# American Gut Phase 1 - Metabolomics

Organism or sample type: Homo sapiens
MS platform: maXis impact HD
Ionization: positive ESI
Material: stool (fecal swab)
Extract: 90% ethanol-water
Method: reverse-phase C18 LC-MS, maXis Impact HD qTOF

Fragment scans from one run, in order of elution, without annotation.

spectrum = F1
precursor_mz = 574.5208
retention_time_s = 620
| peak_mz | rel. int. |
| ---: | ---: |
| 137.0727 | 42 |
| 175.1506 | 48 |
| 184.8873 | 46 |
| 236.9852 | 58 |
| 241.0858 | 48 |
| 251.2581 | 52 |
| 278.2830 | 190 |
| 284.2986 | 34 |
| 291.3562 | 58 |
| 296.2925 | 60 |
| 311.3027 | 40 |
| 312.2745 | 64 |
| 328.2868 | 46 |
| 439.1514 | 54 |
| 469.3136 | 42 |
| 474.2896 | 36 |
| 505.2996 | 40 |
| 527.3501 | 38 |
| 532.9631 | 36 |
| 542.5243 | 42 |
| 560.5319 | 74 |
| 571.3495 | 58 |
| 571.4312 | 128 |
| 571.5112 | 36 |
| 572.4261 | 80 |
| 572.9322 | 44 |
| 572.9787 | 56 |
| 574.5161 | 999 |
$$$$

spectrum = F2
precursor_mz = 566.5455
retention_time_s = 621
| peak_mz | rel. int. |
| ---: | ---: |
| 83.0520 | 93 |
| 111.0407 | 78 |
| 133.1055 | 87 |
| 147.1195 | 102 |
| 161.1374 | 87 |
| 237.2197 | 84 |
| 255.0828 | 75 |
| 282.2812 | 99 |
| 284.2906 | 165 |
| 285.2986 | 129 |
| 300.3021 | 84 |
| 301.2859 | 81 |
| 311.3120 | 120 |
| 326.3940 | 78 |
| 360.0010 | 78 |
| 524.3820 | 72 |
| 546.5272 | 214 |
| 547.5237 | 117 |
| 548.5569 | 277 |
| 549.5448 | 102 |
| 550.5465 | 75 |
| 562.2900 | 78 |
| 563.3411 | 138 |
| 563.5190 | 114 |
| 564.3788 | 120 |
| 564.4807 | 117 |
| 564.5515 | 138 |
| 566.5519 | 999 |
$$$$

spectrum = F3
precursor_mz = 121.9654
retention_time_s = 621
| peak_mz | rel. int. |
| ---: | ---: |
| 120.0854 | 49 |
| 121.9647 | 999 |
$$$$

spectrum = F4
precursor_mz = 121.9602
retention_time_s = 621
| peak_mz | rel. int. |
| ---: | ---: |
| 103.9544 | 999 |
| 112.1528 | 620 |
$$$$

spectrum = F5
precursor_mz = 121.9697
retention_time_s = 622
| peak_mz | rel. int. |
| ---: | ---: |
| 121.0603 | 52 |
| 121.9663 | 999 |
| 122.0664 | 46 |
| 122.0970 | 106 |
$$$$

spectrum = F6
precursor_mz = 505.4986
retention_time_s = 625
| peak_mz | rel. int. |
| ---: | ---: |
| 98.9831 | 65 |
| 125.0708 | 126 |
| 297.8198 | 65 |
| 301.0094 | 62 |
| 320.3097 | 78 |
| 336.3576 | 71 |
| 341.1952 | 71 |
| 354.2327 | 55 |
| 399.1544 | 75 |
| 437.1802 | 84 |
| 441.3844 | 55 |
| 445.1588 | 71 |
| 447.2340 | 97 |
| 457.2794 | 130 |
| 502.4475 | 71 |
| 502.5208 | 88 |
| 503.2808 | 999 |
| 503.3579 | 130 |
| 503.4963 | 52 |
$$$$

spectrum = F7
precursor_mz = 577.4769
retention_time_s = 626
| peak_mz | rel. int. |
| ---: | ---: |
| 98.9832 | 135 |
| 175.0283 | 59 |
| 184.1753 | 111 |
| 200.1213 | 111 |
| 208.8593 | 62 |
| 266.0977 | 73 |
| 268.2869 | 83 |
| 278.2833 | 576 |
| 279.2791 | 83 |
| 293.3074 | 80 |
| 296.3003 | 62 |
| 310.1306 | 108 |
| 313.1937 | 73 |
| 341.3454 | 135 |
| 487.3178 | 73 |
| 507.3516 | 59 |
| 536.5165 | 73 |
| 539.3801 | 83 |
| 557.5734 | 69 |
| 557.6011 | 83 |
| 559.5122 | 73 |
| 559.5708 | 69 |
| 560.5392 | 305 |
| 574.3629 | 156 |
| 575.3122 | 55 |
| 575.4044 | 347 |
| 577.4849 | 999 |
$$$$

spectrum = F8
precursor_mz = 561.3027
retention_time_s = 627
| peak_mz | rel. int. |
| ---: | ---: |
| 130.0931 | 110 |
| 151.0767 | 105 |
| 165.0894 | 76 |
| 166.0966 | 112 |
| 179.1555 | 47 |
| 203.1012 | 47 |
| 205.1127 | 73 |
| 223.1760 | 110 |
| 263.1654 | 102 |
| 277.1531 | 52 |
| 282.2817 | 126 |
| 285.2084 | 50 |
| 296.2941 | 50 |
| 329.2574 | 44 |
| 330.8337 | 52 |
| 367.7358 | 52 |
| 429.3686 | 44 |
| 457.2683 | 47 |
| 503.3777 | 47 |
| 543.5325 | 60 |
| 557.5865 | 78 |
| 558.3857 | 52 |
| 558.9483 | 68 |
| 559.1539 | 71 |
| 559.3827 | 999 |
| 559.4620 | 110 |
| 559.5074 | 259 |
| 559.5870 | 118 |
$$$$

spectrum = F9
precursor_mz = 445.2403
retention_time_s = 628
| peak_mz | rel. int. |
| ---: | ---: |
| 140.0406 | 53 |
| 171.0629 | 72 |
| 232.1263 | 47 |
| 263.1484 | 47 |
| 273.2262 | 78 |
| 285.1305 | 44 |
| 324.3205 | 67 |
| 335.2177 | 61 |
| 342.1966 | 64 |
| 399.1951 | 80 |
| 399.2386 | 230 |
| 402.7671 | 44 |
| 443.2939 | 258 |
| 443.3341 | 358 |
| 443.3849 | 50 |
| 445.2426 | 999 |
$$$$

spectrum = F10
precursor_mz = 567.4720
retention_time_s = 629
| peak_mz | rel. int. |
| ---: | ---: |
| 89.0578 | 72 |
| 93.0692 | 67 |
| 203.1076 | 55 |
| 219.1880 | 57 |
| 225.0459 | 55 |
| 227.1999 | 45 |
| 254.2429 | 55 |
| 265.1426 | 60 |
| 266.2718 | 55 |
| 280.2713 | 62 |
| 283.2842 | 82 |
| 284.3058 | 82 |
| 299.2464 | 47 |
| 300.2844 | 52 |
| 310.3055 | 52 |
| 311.2823 | 62 |
| 311.3098 | 55 |
| 417.3871 | 50 |
| 463.2227 | 65 |
| 529.0252 | 70 |
| 548.5275 | 52 |
| 564.3616 | 55 |
| 564.5915 | 47 |
| 565.1301 | 55 |
| 565.2876 | 67 |
| 565.3588 | 62 |
| 565.4914 | 52 |
| 567.4755 | 999 |
$$$$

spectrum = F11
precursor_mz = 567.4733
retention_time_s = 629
| peak_mz | rel. int. |
| ---: | ---: |
| 83.0846 | 34 |
| 101.0701 | 35 |
| 122.1049 | 22 |
| 132.0911 | 22 |
| 138.0567 | 36 |
| 174.1314 | 36 |
| 175.0352 | 22 |
| 231.2170 | 35 |
| 252.2842 | 28 |
| 282.2771 | 52 |
| 283.2585 | 57 |
| 287.1948 | 65 |
| 299.3013 | 52 |
| 300.2884 | 36 |
| 301.2602 | 23 |
| 311.3012 | 43 |
| 327.2274 | 64 |
| 440.3442 | 23 |
| 451.7831 | 33 |
| 497.2492 | 43 |
| 548.5480 | 34 |
| 551.0265 | 27 |
| 554.3859 | 32 |
| 564.5339 | 37 |
| 565.0060 | 28 |
| 565.5795 | 44 |
| 565.6216 | 26 |
| 567.4749 | 999 |
$$$$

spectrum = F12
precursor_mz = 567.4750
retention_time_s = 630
| peak_mz | rel. int. |
| ---: | ---: |
| 80.9477 | 22 |
| 107.0828 | 22 |
| 124.9380 | 16 |
| 126.1020 | 20 |
| 147.0177 | 17 |
| 177.1111 | 17 |
| 198.2526 | 20 |
| 268.2994 | 20 |
| 281.2950 | 21 |
| 282.2809 | 34 |
| 283.2731 | 17 |
| 285.1147 | 22 |
| 287.1920 | 44 |
| 288.2094 | 22 |
| 310.3140 | 18 |
| 311.3000 | 24 |
| 326.2673 | 22 |
| 327.1980 | 15 |
| 327.2257 | 76 |
| 390.4793 | 26 |
| 508.4994 | 18 |
| 520.3677 | 66 |
| 547.3289 | 15 |
| 547.5320 | 15 |
| 553.5052 | 21 |
| 565.2604 | 16 |
| 565.5645 | 41 |
| 567.4740 | 999 |
$$$$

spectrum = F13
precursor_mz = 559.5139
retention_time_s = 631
| peak_mz | rel. int. |
| ---: | ---: |
| 87.0453 | 27 |
| 124.0959 | 32 |
| 173.0825 | 36 |
| 183.0626 | 29 |
| 251.1841 | 32 |
| 271.1527 | 29 |
| 275.1669 | 25 |
| 285.1373 | 48 |
| 296.2984 | 29 |
| 297.2855 | 38 |
| 302.2884 | 34 |
| 376.1497 | 29 |
| 384.1198 | 51 |
| 406.4065 | 30 |
| 457.2984 | 26 |
| 469.2979 | 26 |
| 481.4004 | 25 |
| 492.2787 | 29 |
| 513.3124 | 29 |
| 515.3227 | 60 |
| 516.3120 | 29 |
| 519.2589 | 25 |
| 556.3795 | 53 |
| 557.4360 | 25 |
| 557.4938 | 32 |
| 557.5247 | 30 |
| 557.5670 | 33 |
| 559.5157 | 999 |
$$$$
